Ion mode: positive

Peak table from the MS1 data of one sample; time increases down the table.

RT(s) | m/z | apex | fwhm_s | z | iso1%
918 | 539.545 | 2.2e1 | 6 | - | -
918 | 546.509 | 2.0e1 | 5 | - | -
918 | 113.523 | 1.3e1 | 4 | - | -
918 | 631.618 | 9.9e0 | 5 | - | -
918 | 338.352 | 3.6e1 | 18 | - | -
918 | 512.533 | 2.6e1 | 7 | - | -
918 | 588.556 | 2.4e1 | 3 | - | -
918 | 113.969 | 1.8e1 | 6 | - | -
918 | 593.287 | 1.6e1 | 4 | - | -
918 | 611.650 | 1.5e1 | 3 | - | -
918 | 561.527 | 1.4e1 | 3 | - | -
918 | 589.546 | 1.3e1 | 4 | - | -
918 | 571.486 | 9.4e0 | 5 | - | -
918 | 545.499 | 7.1e0 | 3 | - | -
919 | 600.569 | 1.7e1 | 4 | - | -
919 | 215.897 | 1.0e1 | 4 | - | -
919 | 112.980 | 8.4e0 | 5 | - | -
919 | 486.517 | 8.1e0 | 4 | - | -
919 | 625.552 | 7.7e0 | 4 | - | -
919 | 165.997 | 4.2e1 | 14 | - | -
919 | 614.554 | 2.0e1 | 5 | - | -
919 | 102.134 | 1.9e1 | 11 | - | -
919 | 356.835 | 8.1e0 | 4 | - | -
919 | 160.987 | 7.1e0 | 4 | - | -
920 | 554.573 | 3.2e1 | 4 | - | -
920 | 648.665 | 2.5e1 | 4 | - | -
920 | 572.530 | 2.1e1 | 11 | - | -
920 | 154.972 | 1.9e1 | 7 | - | -
920 | 102.098 | 1.5e1 | 13 | - | -
920 | 124.096 | 8.1e0 | 4 | - | -
920 | 540.554 | 3.4e1 | 5 | - | -
920 | 453.799 | 3.1e1 | 5 | - | -
920 | 553.561 | 1.9e1 | 8 | - | -
920 | 742.704 | 6.1e0 | 5 | - | -
921 | 522.515 | 3.8e1 | 11 | - | -
921 | 549.530 | 2.0e1 | 4 | - | -
921 | 623.649 | 1.9e1 | 5 | - | -
921 | 284.919 | 3.9e1 | 5 | - | -
921 | 142.997 | 3.6e1 | 9 | - | -
921 | 537.527 | 2.3e1 | 3 | - | -
921 | 171.156 | 9.1e0 | 3 | - | -
921 | 533.486 | 8.1e0 | 5 | - | -
921 | 163.995 | 6.1e0 | 5 | - | -
922 | 604.586 | 3.8e1 | 3 | - | -
922 | 532.502 | 1.9e1 | 5 | - | -
922 | 594.608 | 3.8e1 | 7 | - | -
922 | 641.665 | 9.1e0 | 3 | - | -
922 | 454.811 | 6.5e0 | 4 | - | -
923 | 580.589 | 3.4e1 | 8 | - | -
923 | 560.532 | 3.3e1 | 3 | - | -
923 | 546.499 | 1.9e1 | 5 | - | -
923 | 704.744 | 1.3e1 | 5 | - | -
923 | 536.528 | 4.2e1 | 11 | - | -
923 | 520.496 | 3.4e1 | 5 | - | -
923 | 508.499 | 3.3e1 | 6 | - | -
923 | 146.986 | 2.9e1 | 6 | - | -
923 | 662.674 | 2.6e1 | 10 | - | -
923 | 656.620 | 1.9e1 | 8 | - | -
923 | 605.608 | 1.9e1 | 6 | - | -
923 | 207.028 | 1.2e1 | 6 | - | -
923 | 169.987 | 6.1e0 | 5 | - | -
924 | 664.686 | 3.4e1 | 5 | - | -
924 | 565.571 | 2.6e1 | 11 | - | -
924 | 494.827 | 1.9e1 | 6 | - | -
924 | 639.174 | 1.2e1 | 4 | - | -
924 | 660.662 | 1.8e1 | 3 | - | -
924 | 183.974 | 1.6e1 | 7 | - | -
925 | 554.581 | 3.4e1 | 7 | - | -
925 | 494.483 | 2.4e1 | 9 | - | -
925 | 113.523 | 2.1e1 | 3 | - | -
925 | 196.004 | 6.1e0 | 4 | - | -
925 | 566.584 | 4.2e1 | 6 | - | -
925 | 648.658 | 2.6e1 | 5 | - | -
925 | 587.537 | 1.5e1 | 5 | - | -
925 | 113.972 | 1.3e1 | 3 | - | -
926 | 594.599 | 4.1e1 | 10 | - | -
926 | 618.607 | 3.5e1 | 10 | - | -
926 | 632.619 | 2.8e1 | 4 | - | -
926 | 631.612 | 1.9e1 | 4 | - | -
926 | 105.956 | 9.1e0 | 4 | - | -
926 | 526.541 | 3.9e1 | 6 | - | -
926 | 616.601 | 2.9e1 | 5 | - | -
926 | 512.520 | 2.7e1 | 4 | - | -
927 | 496.494 | 2.8e1 | 5 | - | -
927 | 525.531 | 1.8e1 | 2 | - | -
927 | 660.650 | 2.9e1 | 6 | - | -
927 | 286.918 | 2.2e1 | 3 | - | -
927 | 453.788 | 2.1e1 | 3 | - | -
927 | 609.636 | 2.1e1 | 6 | - | -
927 | 675.669 | 1.6e1 | 5 | - | -
928 | 245.888 | 4.1e1 | 4 | - | -
928 | 632.627 | 3.7e1 | 19 | - | -
928 | 607.615 | 2.9e1 | 4 | - | -
928 | 646.637 | 2.2e1 | 5 | - | -
928 | 555.570 | 1.8e1 | 6 | - | -
928 | 103.962 | 1.6e1 | 9 | - | -
928 | 626.597 | 1.5e1 | 3 | - | -
928 | 273.175 | 1.4e1 | 6 | - | -
928 | 540.554 | 4.1e1 | 4 | - | -
928 | 548.532 | 3.7e1 | 4 | - | -
928 | 634.635 | 3.3e1 | 5 | - | -
928 | 680.720 | 1.6e1 | 10 | - | -
928 | 497.494 | 1.6e1 | 4 | - | -
928 | 521.510 | 1.4e1 | 5 | - | -
928 | 495.491 | 1.0e1 | 3 | - | -
928 | 101.974 | 1.0e1 | 3 | - | -
929 | 284.919 | 3.5e1 | 4 | - | -
929 | 551.545 | 2.8e1 | 4 | - | -
929 | 610.623 | 2.6e1 | 3 | - | -
929 | 624.654 | 2.3e1 | 10 | - | -
929 | 684.647 | 1.7e1 | 3 | - | -
929 | 615.574 | 1.5e1 | 6 | - | -
929 | 588.566 | 2.8e1 | 5 | - | -
929 | 553.562 | 2.2e1 | 6 | - | -
929 | 581.583 | 2.0e1 | 5 | - | -
929 | 113.969 | 1.3e1 | 7 | - | -
929 | 519.479 | 1.1e1 | 9 | - | -
930 | 596.622 | 3.1e1 | 5 | - | -
930 | 508.500 | 2.8e1 | 4 | - | -
930 | 498.521 | 2.6e1 | 6 | - | -
930 | 506.488 | 2.2e1 | 8 | - | -
930 | 666.690 | 1.9e1 | 4 | - | -
930 | 651.647 | 1.7e1 | 4 | - | -
930 | 170.104 | 8.1e0 | 6 | - | -
930 | 102.513 | 7.1e0 | 4 | - | -
931 | 580.596 | 3.8e1 | 3 | - | -
931 | 142.999 | 2.9e1 | 5 | - | -
931 | 549.525 | 2.2e1 | 9 | - | -
931 | 514.542 | 1.5e1 | 4 | - | -
931 | 149.030 | 1.0e1 | 6 | - | -
931 | 623.632 | 2.4e1 | 9 | - | -
931 | 523.518 | 1.8e1 | 7 | - | -
931 | 690.711 | 1.6e1 | 7 | - | -
931 | 702.700 | 1.6e1 | 5 | - | -
931 | 485.510 | 7.2e0 | 3 | - | -
932 | 565.562 | 3.2e1 | 8 | - | -
932 | 111.860 | 6.1e0 | 7 | - | -
932 | 454.445 | 6.1e0 | 5 | - | -
932 | 498.515 | 3.1e1 | 12 | - | -
932 | 559.520 | 1.3e1 | 3 | - | -
933 | 146.991 | 3.4e1 | 4 | - | -
933 | 574.550 | 3.3e1 | 12 | - | -
933 | 581.590 | 2.6e1 | 3 | - | -
933 | 549.555 | 1.4e1 | 3 | - | -
933 | 526.540 | 4.1e1 | 4 | - | -
933 | 496.494 | 2.8e1 | 5 | - | -
933 | 637.654 | 2.4e1 | 6 | - | -
933 | 102.133 | 2.2e1 | 10 | - | -
933 | 715.220 | 1.8e1 | 3 | - | -
933 | 675.670 | 1.7e1 | 4 | - | -
933 | 188.986 | 1.0e1 | 6 | - | -
933 | 356.842 | 7.1e0 | 3 | - | -
934 | 510.509 | 4.4e1 | 15 | - | -
934 | 673.676 | 1.3e1 | 4 | - | -
934 | 650.667 | 3.3e1 | 14 | - | -
934 | 527.546 | 2.6e1 | 5 | - | -
934 | 689.691 | 1.5e1 | 6 | - | -
934 | 495.486 | 1.3e1 | 4 | - | -
935 | 646.630 | 2.7e1 | 4 | - | -
935 | 661.647 | 1.8e1 | 2 | - | -
935 | 657.648 | 1.6e1 | 4 | - | -
935 | 676.682 | 2.8e1 | 5 | - | -
935 | 101.015 | 2.6e1 | 7 | - | -
935 | 520.496 | 2.4e1 | 10 | - | -
935 | 256.926 | 1.5e1 | 5 | - | -
935 | 698.656 | 1.1e1 | 6 | - | -
936 | 145.964 | 3.6e1 | 8 | - | -
936 | 588.559 | 3.1e1 | 4 | - | -
936 | 539.543 | 2.6e1 | 7 | - | -
936 | 136.029 | 9.1e0 | 3 | - | -
936 | 124.971 | 7.1e0 | 7 | - | -
936 | 215.136 | 7.1e0 | 4 | - | -
936 | 548.528 | 4.1e1 | 9 | - | -
936 | 284.922 | 3.6e1 | 7 | - | -
936 | 644.615 | 3.1e1 | 3 | - | -
936 | 470.489 | 2.0e1 | 5 | - | -
936 | 570.603 | 1.2e1 | 3 | - | -
936 | 533.496 | 1.1e1 | 5 | - | -
937 | 186.984 | 3.9e1 | 5 | - | -
937 | 636.663 | 3.7e1 | 8 | - | -
937 | 607.601 | 3.4e1 | 8 | - | -
937 | 551.534 | 2.9e1 | 7 | - | -
937 | 142.996 | 2.4e1 | 10 | - | -
937 | 704.707 | 1.8e1 | 4 | - | -
937 | 183.973 | 1.7e1 | 7 | - | -
937 | 182.193 | 1.6e1 | 7 | - | -
937 | 547.528 | 1.4e1 | 4 | - | -
937 | 105.961 | 1.3e1 | 11 | - | -
937 | 466.448 | 1.2e1 | 3 | - | -
937 | 458.772 | 6.3e0 | 3 | - | -
937 | 624.658 | 3.8e1 | 6 | - | -
937 | 591.593 | 2.1e1 | 5 | - | -
937 | 600.576 | 1.8e1 | 4 | - | -
937 | 626.681 | 1.5e1 | 4 | - | -
937 | 273.175 | 1.5e1 | 5 | - | -
937 | 172.995 | 8.1e0 | 5 | - | -
938 | 568.589 | 3.9e1 | 4 | - | -
938 | 165.995 | 2.8e1 | 6 | - | -
938 | 103.962 | 2.3e1 | 13 | - | -
938 | 616.593 | 3.3e1 | 8 | - | -
938 | 610.643 | 3.1e1 | 11 | - | -
938 | 520.506 | 2.8e1 | 8 | - | -
938 | 512.519 | 2.8e1 | 3 | - | -
938 | 644.630 | 2.5e1 | 4 | - | -
938 | 688.683 | 2.3e1 | 5 | - | -
938 | 684.641 | 1.8e1 | 7 | - | -
938 | 586.545 | 1.7e1 | 5 | - | -
938 | 500.535 | 1.6e1 | 3 | - | -
938 | 706.732 | 1.5e1 | 9 | - | -
938 | 471.479 | 9.1e0 | 5 | - | -
939 | 646.645 | 3.3e1 | 6 | - | -
939 | 663.672 | 2.1e1 | 4 | - | -
939 | 700.668 | 1.5e1 | 7 | - | -
939 | 715.197 | 2.2e1 | 4 | - | -
939 | 156.997 | 1.2e1 | 3 | - | -
939 | 479.463 | 7.1e0 | 6 | - | -
940 | 600.558 | 2.6e1 | 5 | - | -
940 | 611.654 | 2.2e1 | 3 | - | -
940 | 453.795 | 1.6e1 | 6 | - | -
940 | 558.511 | 1.5e1 | 4 | - | -
940 | 618.605 | 3.9e1 | 5 | - | -
940 | 496.501 | 2.6e1 | 5 | - | -
940 | 591.567 | 2.4e1 | 3 | - | -
940 | 527.549 | 1.7e1 | 4 | - | -
940 | 535.515 | 1.5e1 | 4 | - | -
940 | 100.966 | 1.4e1 | 4 | - | -
941 | 647.646 | 2.1e1 | 5 | - | -
941 | 113.969 | 1.7e1 | 3 | - | -
941 | 561.530 | 1.6e1 | 3 | - | -
941 | 244.894 | 1.4e1 | 7 | - | -
941 | 533.486 | 1.1e1 | 4 | - | -
941 | 627.675 | 9.8e0 | 4 | - | -
941 | 478.446 | 9.1e0 | 4 | - | -
941 | 588.563 | 4.0e1 | 7 | 1 | 59
941 | 650.662 | 3.6e1 | 6 | - | -
941 | 676.673 | 3.0e1 | 4 | - | -
941 | 581.595 | 3.0e1 | 5 | - | -
941 | 494.482 | 2.6e1 | 5 | - | -
941 | 567.576 | 2.2e1 | 4 | - | -
941 | 102.133 | 1.6e1 | 2 | - | -
942 | 551.557 | 3.4e1 | 4 | - | -
942 | 593.594 | 2.7e1 | 7 | - | -
942 | 659.631 | 1.7e1 | 7 | - | -
942 | 596.617 | 4.1e1 | 5 | - | -
942 | 186.986 | 3.5e1 | 4 | - | -
942 | 510.514 | 3.4e1 | 6 | - | -
942 | 520.495 | 3.2e1 | 7 | - | -
942 | 546.513 | 2.3e1 | 12 | - | -
942 | 572.524 | 2.2e1 | 5 | - | -
942 | 617.586 | 2.1e1 | 4 | - | -
942 | 653.686 | 1.6e1 | 3 | - | -
943 | 563.549 | 2.6e1 | 7 | - | -
943 | 542.590 | 1.7e1 | 3 | - | -
943 | 495.474 | 1.0e1 | 6 | - | -
943 | 607.609 | 2.4e1 | 4 | - | -
943 | 633.620 | 2.3e1 | 5 | - | -
943 | 514.522 | 1.4e1 | 5 | - | -
943 | 355.294 | 8.1e0 | 6 | - | -
943 | 485.426 | 8.1e0 | 3 | - | -
944 | 602.572 | 3.4e1 | 7 | - | -
944 | 245.895 | 2.9e1 | 5 | - | -
944 | 556.474 | 6.1e0 | 4 | - | -
944 | 590.580 | 4.3e1 | 4 | - | -
944 | 512.533 | 3.2e1 | 8 | - | -
944 | 704.709 | 2.2e1 | 8 | - | -
944 | 684.657 | 1.7e1 | 4 | - | -
944 | 645.626 | 1.4e1 | 3 | - | -
944 | 136.026 | 1.2e1 | 9 | - | -
944 | 509.491 | 1.1e1 | 5 | - | -
945 | 648.653 | 4.2e1 | 13 | - | -
945 | 506.485 | 1.9e1 | 7 | - | -
945 | 677.675 | 1.4e1 | 4 | - | -
945 | 662.654 | 3.6e1 | 4 | - | -
945 | 699.695 | 9.9e0 | 5 | - | -
945 | 102.511 | 7.7e0 | 3 | - | -
946 | 526.546 | 3.9e1 | 7 | - | -
946 | 593.611 | 3.0e1 | 3 | - | -
946 | 165.998 | 2.9e1 | 11 | - | -
946 | 138.981 | 1.8e1 | 4 | - | -
946 | 664.685 | 2.9e1 | 7 | - | -
946 | 644.620 | 2.9e1 | 9 | - | -
946 | 186.992 | 2.5e1 | 3 | - | -
946 | 674.663 | 2.3e1 | 10 | - | -
946 | 170.096 | 1.1e1 | 4 | - | -
946 | 529.571 | 7.1e0 | 3 | - | -
947 | 496.490 | 2.7e1 | 5 | - | -
947 | 617.600 | 2.2e1 | 4 | - | -
947 | 928.263 | 1.0e1 | 4 | - | -
947 | 571.622 | 8.1e0 | 5 | - | -
947 | 146.986 | 3.7e1 | 10 | - | -
947 | 141.958 | 2.3e1 | 4 | - | -
947 | 571.503 | 1.5e1 | 4 | - | -
947 | 183.964 | 1.0e1 | 4 | - | -
948 | 143.000 | 1.9e1 | 4 | - | -
948 | 927.271 | 1.6e1 | 7 | - | -
948 | 629.602 | 1.5e1 | 8 | - | -
948 | 114.022 | 1.0e1 | 11 | - | -
948 | 596.623 | 4.1e1 | 4 | - | -
948 | 522.525 | 3.7e1 | 5 | - | -
948 | 520.493 | 2.9e1 | 5 | - | -
948 | 186.988 | 2.8e1 | 5 | - | -
948 | 631.612 | 2.5e1 | 5 | - | -
948 | 603.581 | 2.5e1 | 10 | - | -
948 | 569.592 | 2.3e1 | 8 | - | -
948 | 521.501 | 2.0e1 | 10 | - | -
948 | 100.959 | 7.3e0 | 5 | - | -
949 | 593.598 | 3.6e1 | 12 | - | -
949 | 534.510 | 3.3e1 | 6 | - | -
949 | 498.514 | 2.2e1 | 6 | - | -
949 | 397.231 | 2.1e1 | 4 | - | -
949 | 732.738 | 1.7e1 | 4 | - | -
949 | 739.691 | 1.1e1 | 3 | - | -
949 | 669.604 | 6.0e0 | 4 | - | -
949 | 508.495 | 3.3e1 | 8 | - | -
949 | 537.522 | 2.4e1 | 5 | - | -
949 | 716.219 | 9.7e0 | 5 | - | -
950 | 607.594 | 3.5e1 | 4 | - | -
950 | 482.497 | 2.1e1 | 5 | - | -
950 | 500.526 | 1.7e1 | 4 | - | -
950 | 570.472 | 1.5e1 | 4 | - | -
950 | 536.534 | 4.4e1 | 6 | - | -
950 | 563.545 | 3.0e1 | 3 | - | -
950 | 649.649 | 2.7e1 | 6 | - | -
950 | 692.704 | 2.4e1 | 8 | - | -
950 | 110.023 | 2.2e1 | 17 | - | -
950 | 668.675 | 2.2e1 | 5 | - | -
951 | 245.888 | 2.3e1 | 5 | - | -
951 | 113.971 | 1.4e1 | 5 | - | -
951 | 286.919 | 1.2e1 | 3 | - | -
951 | 490.453 | 9.1e0 | 4 | - | -
951 | 731.747 | 7.1e0 | 5 | - | -
951 | 650.675 | 4.1e1 | 7 | - | -
951 | 565.560 | 3.7e1 | 12 | - | -
951 | 223.999 | 3.4e1 | 5 | - | -
951 | 672.654 | 2.4e1 | 5 | - | -
951 | 157.094 | 1.7e1 | 5 | - | -
951 | 468.470 | 1.3e1 | 4 | - | -
951 | 137.972 | 8.1e0 | 4 | - | -
952 | 526.544 | 3.8e1 | 4 | - | -
952 | 510.516 | 3.7e1 | 8 | - | -
952 | 244.898 | 1.0e1 | 3 | - | -
952 | 693.740 | 9.5e0 | 3 | - | -
952 | 674.655 | 3.7e1 | 4 | - | -
952 | 616.592 | 3.6e1 | 8 | - | -
952 | 601.567 | 1.7e1 | 10 | - | -
952 | 484.498 | 1.6e1 | 5 | - | -
952 | 142.995 | 1.6e1 | 7 | - | -
952 | 140.965 | 1.4e1 | 5 | - | -
952 | 136.030 | 1.2e1 | 6 | - | -
952 | 587.549 | 1.2e1 | 3 | - | -
952 | 112.121 | 6.5e0 | 4 | - | -
953 | 664.673 | 3.3e1 | 9 | - | -
953 | 639.657 | 2.8e1 | 5 | - | -
953 | 651.687 | 2.3e1 | 4 | - | -
953 | 670.640 | 2.3e1 | 5 | - | -
953 | 673.653 | 1.4e1 | 4 | - | -
953 | 170.097 | 1.2e1 | 4 | - | -
953 | 171.158 | 1.1e1 | 5 | - | -
953 | 622.645 | 4.1e1 | 5 | - | -
953 | 579.573 | 3.4e1 | 14 | - | -
953 | 534.504 | 2.9e1 | 3 | - | -
953 | 629.600 | 2.1e1 | 4 | - | -
953 | 686.665 | 2.1e1 | 10 | - | -
953 | 561.517 | 2.0e1 | 6 | - | -
953 | 675.674 | 1.8e1 | 4 | - | -
953 | 667.704 | 1.6e1 | 4 | - | -
953 | 701.678 | 1.4e1 | 7 | - | -
953 | 527.560 | 1.3e1 | 8 | - | -
954 | 647.609 | 2.4e1 | 6 | - | -
954 | 523.496 | 2.2e1 | 4 | - | -
954 | 138.983 | 2.0e1 | 9 | - | -
954 | 481.471 | 8.6e0 | 5 | - | -
954 | 524.523 | 3.7e1 | 3 | - | -
954 | 574.541 | 3.2e1 | 4 | - | -
954 | 633.618 | 2.8e1 | 5 | - | -
954 | 631.613 | 2.7e1 | 4 | - | -
954 | 621.621 | 2.6e1 | 5 | - | -
954 | 654.629 | 1.8e1 | 7 | - | -
955 | 624.646 | 4.0e1 | 12 | - | -
955 | 577.554 | 2.8e1 | 5 | - | -
955 | 539.540 | 2.5e1 | 8 | - | -
955 | 520.502 | 2.3e1 | 6 | - | -
955 | 497.500 | 1.8e1 | 5 | - | -
955 | 630.609 | 3.0e1 | 13 | - | -
955 | 113.020 | 2.8e1 | 15 | - | -
955 | 145.961 | 2.6e1 | 8 | - | -
955 | 537.529 | 2.2e1 | 5 | - | -
955 | 511.518 | 1.2e1 | 7 | - | -
956 | 587.532 | 2.5e1 | 3 | - | -
956 | 513.547 | 1.2e1 | 4 | - | -
956 | 499.518 | 1.0e1 | 9 | - | -
956 | 505.457 | 8.1e0 | 3 | - | -
956 | 406.336 | 3.0e1 | 4 | - | -
956 | 617.592 | 2.4e1 | 4 | - | -
956 | 716.729 | 1.4e1 | 2 | - | -
957 | 560.538 | 3.5e1 | 4 | - | -
957 | 534.516 | 3.5e1 | 7 | 1 | 43
957 | 675.686 | 1.8e1 | 5 | - | -
957 | 626.661 | 1.7e1 | 3 | - | -
957 | 685.651 | 1.6e1 | 4 | - | -
